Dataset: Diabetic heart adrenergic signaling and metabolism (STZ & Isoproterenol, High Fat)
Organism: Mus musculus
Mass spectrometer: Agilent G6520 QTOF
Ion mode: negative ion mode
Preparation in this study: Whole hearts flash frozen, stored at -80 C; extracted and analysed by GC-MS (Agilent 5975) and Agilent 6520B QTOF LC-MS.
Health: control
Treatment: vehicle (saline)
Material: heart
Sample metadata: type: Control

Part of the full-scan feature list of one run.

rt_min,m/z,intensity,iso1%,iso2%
26.69,643.336,1.2e3,-,-
26.69,753.348,1.2e3,-,-
26.69,289.896,1.1e3,-,-
26.69,247.029,1.0e3,-,-
26.69,619.312,9.6e2,-,-
26.69,729.332,9.6e2,-,-
26.69,697.330,9.3e2,-,-
26.69,297.804,8.0e2,-,-
26.69,689.323,8.0e2,-,-
26.71,210.918,2.4e3,-,-
26.71,434.275,1.3e3,-,-
26.73,581.342,1.4e3,-,-
26.73,673.333,1.3e3,59,-
26.73,617.324,1.2e3,-,-
26.73,488.257,1.0e3,-,-
26.73,435.262,9.5e2,-,-
26.73,757.367,9.5e2,-,-
26.73,755.378,8.8e2,-,-
26.73,462.257,8.6e2,-,-
26.74,194.897,2.8e3,-,-
26.74,407.259,2.3e3,-,-
26.74,487.262,2.1e3,-,-
26.74,591.307,1.3e3,-,-
26.74,701.353,9.1e2,-,-
26.76,309.085,1.3e3,-,-
26.76,735.343,1.0e3,-,-
26.76,275.203,9.1e2,-,-
26.76,727.330,8.6e2,-,-
26.76,697.322,8.3e2,-,-
26.78,461.257,2.1e3,-,-
26.78,447.254,1.6e3,-,-
26.78,416.249,1.4e3,-,-
26.78,459.287,1.3e3,-,-
26.78,475.278,1.1e3,-,-
26.78,636.323,8.5e2,-,-
26.78,404.210,8.3e2,-,-
26.79,433.274,3.8e3,-,-
26.79,242.161,1.3e3,-,-
26.79,116.953,1.2e3,-,-
26.79,637.321,9.0e2,-,-
26.79,791.355,8.8e2,-,-
26.79,609.307,8.4e2,-,-
26.81,157.112,2.4e3,-,-
26.81,242.163,1.1e3,-,-
26.81,314.891,8.2e2,-,-
26.81,727.341,7.9e2,-,-
26.83,230.973,9.3e2,-,-
26.84,338.880,8.3e2,-,-
26.86,461.255,1.8e3,-,-
26.86,635.303,1.7e3,-,-
26.86,435.257,1.0e3,-,-
26.86,693.943,8.2e2,-,-
26.86,476.299,7.9e2,-,-
26.88,565.251,2.2e3,37,-
26.88,679.188,2.0e3,61,53
26.88,446.997,9.5e2,-,-
26.88,517.256,8.3e2,-,-
26.88,349.060,8.0e2,-,-
26.89,563.095,1.7e3,-,-
26.89,402.993,1.6e3,-,-
26.89,390.234,1.1e3,-,-
26.89,428.986,7.9e2,-,-
26.89,463.258,7.8e2,-,-
26.91,287.079,8.8e2,-,-
26.93,515.263,8.1e2,-,-
26.94,171.127,2.3e3,-,-
26.94,280.967,1.3e3,-,-
26.94,265.135,7.9e2,-,-
26.96,591.270,3.5e3,35,-
26.96,346.050,9.5e2,-,-
26.98,611.289,1.7e3,34,-
26.98,1107.243,1.2e3,85,-
26.98,394.959,7.8e2,-,-
26.99,399.033,3.0e3,31,49
26.99,330.959,2.0e3,-,-
26.99,563.233,9.8e2,-,-
27.02,380.957,3.0e3,-,-
27.02,983.980,1.7e3,-,-
27.02,449.275,1.0e3,-,-
27.04,1107.125,1.2e3,138,-
27.04,110.992,9.1e2,-,-
27.04,445.268,8.2e2,-,-
27.06,444.955,1.2e3,-,-
27.07,430.952,3.8e3,-,-
27.07,567.263,2.3e3,35,-
27.07,984.106,1.5e3,99,-
27.07,581.332,8.9e2,-,-
27.07,321.058,8.5e2,-,-
27.09,1123.132,1.9e3,122,-
27.09,494.947,1.9e3,-,-
27.09,1107.500,1.5e3,-,-
27.09,998.780,1.2e3,-,-
27.09,998.886,1.0e3,-,-
27.09,999.001,9.8e2,-,-
27.09,458.998,8.0e2,-,-
27.11,998.450,1.9e3,-,-
27.11,1107.365,1.6e3,-,-
27.11,461.261,1.2e3,-,-
27.11,938.964,9.9e2,-,-
27.11,423.024,9.8e2,-,-
27.11,146.017,9.3e2,-,-
27.12,1123.383,2.4e3,-,-
27.12,667.291,2.3e3,35,-
27.12,480.947,2.1e3,-,-
27.12,1123.761,1.9e3,-,-
27.12,998.339,1.6e3,-,-
27.12,544.943,1.5e3,-,-
27.12,199.158,1.2e3,-,-
27.14,1123.006,1.5e3,165,-
27.14,1123.876,1.3e3,-,-
27.14,445.115,1.2e3,-,-
27.14,416.247,8.7e2,-,-
27.16,581.340,7.9e2,-,-
27.17,617.282,2.5e3,44,-
27.17,1107.256,1.5e3,-,-
27.19,998.669,1.4e3,-,-
27.19,1085.373,8.2e2,-,-
27.21,1085.247,9.1e2,-,-
27.21,289.046,8.8e2,-,-
27.21,310.887,8.7e2,-,-
27.22,233.911,1.8e3,-,-
27.22,266.135,1.5e3,-,-
27.22,1112.943,1.0e3,-,-
27.22,171.125,8.0e2,-,-
27.24,383.049,8.4e2,-,-
27.26,227.188,3.8e3,16,-
27.26,297.140,1.3e3,-,-
27.26,523.082,1.2e3,-,-
27.27,467.106,1.9e3,32,-
27.27,134.885,1.3e3,-,-
27.27,279.147,1.3e3,-,-
27.27,309.158,1.2e3,-,-
27.27,380.955,1.2e3,-,-
27.29,253.203,1.1e3,-,-
27.29,639.317,9.0e2,-,-
27.29,434.270,8.7e2,-,-
27.29,353.180,8.1e2,-,-
27.31,292.876,1.2e3,-,-
27.31,297.136,1.0e3,-,-
27.31,463.255,8.7e2,-,-
27.32,311.152,3.5e3,-,-
27.32,327.216,3.4e3,28,-
27.32,253.200,9.7e2,-,-
27.32,794.517,9.5e2,-,-
27.32,360.101,8.3e2,-,-
27.32,284.251,8.1e2,-,-
27.34,241.203,3.4e3,-,-
27.34,194.899,2.2e3,-,-
27.34,303.217,1.7e3,-,-
27.34,581.048,1.5e3,-,-
27.34,965.962,1.2e3,-,-
27.34,599.203,8.4e2,-,-
27.36,569.071,9.6e2,-,-
27.37,359.100,2.7e3,-,-
27.37,524.260,2.0e3,-,-
27.37,349.188,9.8e2,-,-
27.37,171.128,8.6e2,-,-
27.39,325.168,4.3e3,26,-
27.39,579.053,2.4e3,60,-
27.41,329.233,1.7e3,-,-
27.41,539.120,8.7e2,-,-
27.41,447.253,8.3e2,-,-
27.42,593.105,1.4e3,47,66
27.42,307.178,1.3e3,-,-
27.42,580.052,1.2e3,-,-
27.44,543.076,3.7e3,46,41
27.44,599.294,2.0e3,-,-
27.44,409.216,1.5e3,-,-
27.44,485.062,1.5e3,33,103
27.44,337.189,1.2e3,-,-
27.44,479.159,1.2e3,-,-
27.44,556.300,1.1e3,-,-
27.46,445.109,3.4e3,-,-
27.46,427.118,2.0e3,41,-
27.46,311.096,1.1e3,-,-
27.46,772.493,9.3e2,-,-
27.46,381.217,8.4e2,-,-
27.47,461.254,9.5e2,-,-
27.49,339.182,1.9e3,-,-
27.49,351.203,9.4e2,-,-
27.49,381.211,9.3e2,-,-
27.51,332.253,7.9e2,-,-
27.54,595.293,2.9e3,37,-
27.54,433.276,1.7e3,-,-
27.56,174.944,1.1e3,-,-
27.56,557.432,9.6e2,56,-
27.57,272.869,1.7e3,-,-
27.57,321.194,1.4e3,-,-
27.57,395.232,1.0e3,-,-
27.57,624.312,7.9e2,-,-
27.57,473.263,7.8e2,-,-
27.59,269.234,1.5e3,-,-
27.59,485.231,1.5e3,39,-
27.59,836.504,1.0e3,-,-
27.59,233.031,8.6e2,-,-
27.59,777.258,8.5e2,-,-
27.61,959.938,1.1e3,-,-
27.62,367.223,9.7e2,38,-
27.64,699.294,9.0e2,-,-
27.64,487.257,9.0e2,-,-
27.65,971.468,4.4e3,59,-
27.65,194.896,3.1e3,-,-
27.65,196.892,8.7e2,-,-
27.65,466.106,8.6e2,-,-
27.67,791.497,1.1e3,-,-
27.67,653.070,8.6e2,53,-
27.67,138.931,8.5e2,-,-
27.69,447.253,8.9e2,-,-
27.70,847.513,1.1e3,-,-
27.70,407.259,9.6e2,-,-
27.70,808.482,8.8e2,-,-
27.72,973.474,1.1e3,-,-
27.72,792.534,1.0e3,-,-
27.72,485.731,8.8e2,-,-
27.74,789.956,8.9e2,-,-
27.77,309.264,1.4e3,-,-
27.77,437.257,8.4e2,-,-
27.77,120.030,8.0e2,-,-
27.79,325.169,1.2e3,-,-
27.79,311.154,9.6e2,-,-
27.80,234.912,1.4e3,-,-
27.80,171.126,8.7e2,-,-
27.80,285.083,8.2e2,-,-
27.80,584.331,8.2e2,-,-
27.82,480.157,1.7e3,42,-
27.82,480.287,1.4e3,-,-
27.82,808.500,9.6e2,-,-
27.82,174.050,7.8e2,-,-
27.84,479.154,3.1e3,-,-
27.84,715.156,2.5e3,-,-
27.84,293.164,1.0e3,-,-
27.84,810.483,8.8e2,-,-
27.84,833.551,8.7e2,-,-
27.85,693.944,8.1e2,-,-
27.87,659.171,1.6e3,65,38
27.89,713.158,4.2e3,51,-
27.89,847.517,1.0e3,-,-
27.90,716.156,1.2e3,67,-
27.90,288.896,1.1e3,-,-
27.94,393.223,3.0e3,-,-
27.94,430.954,1.1e3,-,-
27.94,810.492,9.6e2,-,-
27.95,247.031,9.2e2,-,-
27.95,926.479,9.2e2,-,-
27.95,601.216,7.9e2,-,-
27.97,577.110,1.1e3,-,-
27.99,227.186,8.7e2,-,-
27.99,520.090,8.7e2,-,-
27.99,673.456,8.5e2,-,-
28.00,809.488,1.3e3,-,-
28.02,461.233,4.3e3,53,-
28.02,559.450,1.1e3,33,-
28.02,873.516,1.0e3,58,-
28.02,775.491,8.0e2,-,-
28.04,832.544,1.6e3,-,-
28.04,259.908,9.9e2,-,-
28.04,621.294,9.7e2,-,-
28.04,784.477,9.4e2,-,-
28.05,893.575,3.5e3,-,-
28.05,925.478,2.1e3,-,-
28.05,311.152,8.7e2,-,-
28.05,890.511,8.5e2,-,-
28.05,173.946,8.4e2,-,-
28.05,259.905,8.4e2,-,-
28.07,210.919,1.1e3,-,-
28.07,380.957,9.4e2,-,-
28.09,829.258,1.0e3,-,-
28.09,325.015,9.7e2,-,-
28.09,280.223,8.2e2,-,-
28.10,391.269,2.6e3,-,-
28.10,773.124,2.5e3,63,-
28.10,577.115,1.3e3,48,90
28.10,575.094,1.0e3,-,-
28.10,739.477,9.5e2,-,-
28.10,462.237,9.4e2,-,-
28.10,776.120,8.6e2,56,-
28.10,846.504,8.5e2,-,-
28.12,679.132,8.0e2,-,-
28.12,914.540,7.9e2,-,-
28.14,367.226,2.2e3,-,-
28.14,890.525,8.6e2,69,-
28.15,761.502,2.6e3,-,-
28.15,775.121,1.6e3,-,-
28.15,369.223,1.0e3,38,-
28.15,233.912,8.9e2,-,-
28.17,332.254,1.5e3,-,-
28.19,275.091,8.5e2,-,-
28.20,681.130,1.0e3,-,-
28.20,445.210,9.4e2,-,-
28.20,234.908,9.0e2,-,-
28.24,392.271,8.7e2,-,-
28.25,256.222,1.0e3,-,-
28.25,846.526,1.0e3,-,-
28.25,259.907,1.0e3,-,-
28.25,809.494,8.4e2,-,-
28.27,194.898,1.7e3,-,-
28.27,589.146,1.6e3,60,69
28.27,949.485,1.0e3,-,-
28.28,897.564,8.6e2,-,-
28.30,553.172,1.2e3,-,-
28.30,389.289,8.8e2,-,-
28.30,280.221,8.7e2,-,-
28.33,286.895,1.2e3,-,-
28.33,623.324,9.1e2,-,-
28.33,799.517,8.5e2,-,-
28.35,227.188,9.8e2,-,-
28.35,776.514,8.8e2,-,-
28.35,285.084,8.1e2,-,-
28.37,407.253,8.0e2,-,-
28.38,793.542,9.8e2,-,-
28.38,256.224,9.7e2,-,-
28.38,749.486,9.1e2,-,-
28.40,603.935,1.4e3,-,-
28.42,602.211,1.1e3,-,-
28.42,211.069,1.1e3,-,-
28.42,289.044,9.3e2,-,-
28.42,965.481,8.2e2,-,-
28.45,463.124,8.9e2,36,-
28.45,380.955,8.7e2,-,-
28.45,973.486,8.4e2,-,-
28.47,640.182,1.5e3,-,-
28.47,603.940,1.1e3,-,-
28.47,846.519,1.0e3,-,-
28.52,890.521,7.9e2,-,-
28.52,275.092,7.8e2,-,-
28.57,943.473,2.3e3,-,-
28.58,865.544,1.7e3,-,-
28.60,810.491,1.0e3,-,-
28.62,889.527,2.4e3,-,-
28.62,779.458,1.4e3,-,-
28.62,369.223,8.3e2,-,-
28.63,907.497,3.0e3,60,-
28.65,482.234,8.8e2,-,-
28.65,822.534,8.7e2,-,-
28.67,944.477,1.5e3,-,-
28.67,989.488,9.4e2,56,-
28.68,971.474,1.3e3,62,-
28.68,757.507,1.0e3,-,-
28.68,485.231,7.9e2,61,-
28.70,284.251,8.3e2,-,-
28.73,971.468,1.1e3,-,-
28.75,967.511,1.7e3,55,-
28.75,462.240,9.8e2,-,-
28.75,208.060,8.2e2,-,-
28.75,822.543,8.1e2,-,-
28.77,695.147,4.3e3,55,60
28.77,913.536,2.4e3,-,-
28.78,965.474,1.2e3,-,-
28.80,926.488,1.1e3,-,-
28.80,380.958,8.1e2,-,-
28.80,769.491,8.0e2,-,-
28.82,864.538,3.3e3,-,-
28.82,659.172,2.9e3,61,37
28.82,872.541,1.0e3,-,-
28.85,621.280,1.1e3,-,-
28.87,758.530,1.3e3,51,-
28.87,482.234,9.3e2,-,-
28.88,248.959,1.2e3,-,-
28.90,116.954,1.2e3,-,-
28.90,946.470,7.8e2,-,-
28.92,959.939,1.3e3,-,-
28.92,844.532,1.2e3,-,-
28.92,866.544,9.4e2,43,-
28.92,776.519,8.8e2,-,-
28.93,462.237,1.2e3,-,-
28.93,673.226,1.1e3,58,46
28.93,391.271,9.9e2,-,-
28.95,897.557,9.6e2,-,-
28.95,391.267,9.6e2,-,-
28.95,853.240,8.4e2,-,-
28.96,461.232,1.9e3,-,-
28.96,709.199,1.7e3,-,-
28.98,925.484,2.2e3,-,-
29.00,923.471,3.2e3,50,-
29.00,711.199,1.3e3,45,-
29.01,461.733,8.0e2,-,-
29.03,710.199,9.4e2,-,-
29.03,814.511,9.2e2,-,-
29.03,845.531,8.7e2,-,-
29.05,769.490,9.2e2,-,-
29.06,945.469,1.6e3,-,-
29.06,330.960,8.5e2,-,-
29.08,289.042,9.8e2,-,-
29.08,247.036,8.5e2,-,-
29.11,227.188,1.0e3,-,-
29.13,259.909,7.9e2,-,-
29.15,857.476,8.3e2,-,-
29.16,257.910,1.2e3,-,-
29.18,897.568,1.0e3,-,-
29.21,262.993,8.9e2,-,-
29.33,465.105,1.3e3,-,-
29.35,389.290,1.4e3,32,-
29.35,872.534,9.7e2,-,-
29.36,793.543,1.2e3,-,-
29.36,198.941,1.2e3,-,-
29.36,674.457,9.6e2,-,-
29.43,329.271,2.5e3,-,-
29.43,732.510,1.1e3,-,-
29.45,248.960,1.0e3,-,-
29.46,804.451,1.0e3,-,-
